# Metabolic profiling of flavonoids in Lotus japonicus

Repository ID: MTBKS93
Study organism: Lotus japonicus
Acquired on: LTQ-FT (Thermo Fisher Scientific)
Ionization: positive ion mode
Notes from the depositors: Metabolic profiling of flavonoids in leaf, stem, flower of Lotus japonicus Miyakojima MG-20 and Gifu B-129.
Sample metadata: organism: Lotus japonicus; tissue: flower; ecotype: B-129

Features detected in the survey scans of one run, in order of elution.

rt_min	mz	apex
19.09	1186.474	2.7e4
19.11	266.234	1.2e5
19.11	270.602	9.6e4
19.11	810.788	7.0e4
19.12	809.288	1.4e5
19.12	680.731	1.3e5
19.12	557.178	1.2e5
19.12	259.609	9.4e4
19.12	551.679	8.4e4
19.12	536.237	7.9e4
19.12	682.233	5.6e4
19.12	552.679	5.6e4
19.12	1037.440	3.0e4
19.12	1054.969	2.8e4
19.12	938.871	2.8e4
19.12	333.876	2.5e4
19.12	378.031	2.4e4
19.14	927.361	1.3e5
19.14	805.290	1.1e5
19.14	260.112	6.2e4
19.14	934.844	5.0e4
19.14	659.761	3.3e4
19.14	1068.400	3.0e4
19.14	302.144	2.8e4
19.15	550.681	1.3e5
19.15	810.287	8.6e4
19.15	486.211	8.5e4
19.15	939.843	6.6e4
19.15	543.210	5.6e4
19.15	804.786	3.8e4
19.15	809.319	3.7e4
19.15	941.343	2.8e4
19.17	563.187	8.4e4
19.17	670.758	4.1e4
19.17	797.279	2.4e4
19.18	811.287	7.2e4
19.18	545.678	3.7e4
19.18	547.185	2.7e4
19.18	682.734	2.6e4
19.20	270.603	8.2e4
19.20	270.603	6.7e4
19.20	250.211	5.4e4
19.20	543.180	2.7e4
19.21	252.218	4.9e4
19.21	416.628	3.9e4
19.21	508.193	3.3e4
19.21	748.777	2.7e4
19.21	355.152	2.6e4
19.21	699.290	2.5e4
19.21	408.152	2.4e4
19.24	408.641	1.0e5
19.24	420.625	5.5e4
19.24	569.736	3.4e4
19.26	439.195	4.1e4
19.26	572.134	3.3e4
19.26	619.223	2.7e4
19.26	376.034	2.3e4
19.27	279.088	6.2e4
19.27	444.150	4.3e4
19.27	681.276	3.9e4
19.27	368.034	3.2e4
19.27	420.146	3.2e4
19.27	421.623	2.6e4
19.31	377.043	6.7e4
19.31	382.173	5.7e4
19.32	584.222	2.5e4
19.34	606.240	5.1e4
19.35	1123.689	1.1e5
19.35	252.218	6.0e4
19.35	347.133	4.0e4
19.38	342.177	4.3e4
19.41	295.268	4.4e4
19.43	469.356	5.1e4
19.46	272.192	5.0e4
19.46	250.210	4.4e4
19.46	505.364	2.4e4
19.49	461.213	3.4e4
19.49	267.237	2.7e4
19.49	1125.694	2.6e4
19.52	283.099	8.6e4
19.52	278.144	6.0e4
19.52	295.269	3.9e4
19.52	282.093	3.6e4
19.52	814.993	2.7e4
19.54	408.641	9.4e4
19.54	261.117	8.0e4
19.54	518.197	7.4e4
19.54	647.752	6.5e4
19.54	279.088	4.7e4
19.54	530.181	3.8e4
19.54	659.735	3.3e4
19.54	572.133	2.8e4
19.54	526.184	2.6e4
19.55	867.220	1.1e5
19.55	421.623	3.2e4
19.55	538.183	3.0e4
19.55	531.200	2.3e4
19.57	305.172	1.5e5
19.57	543.210	5.2e4
19.57	420.625	5.2e4
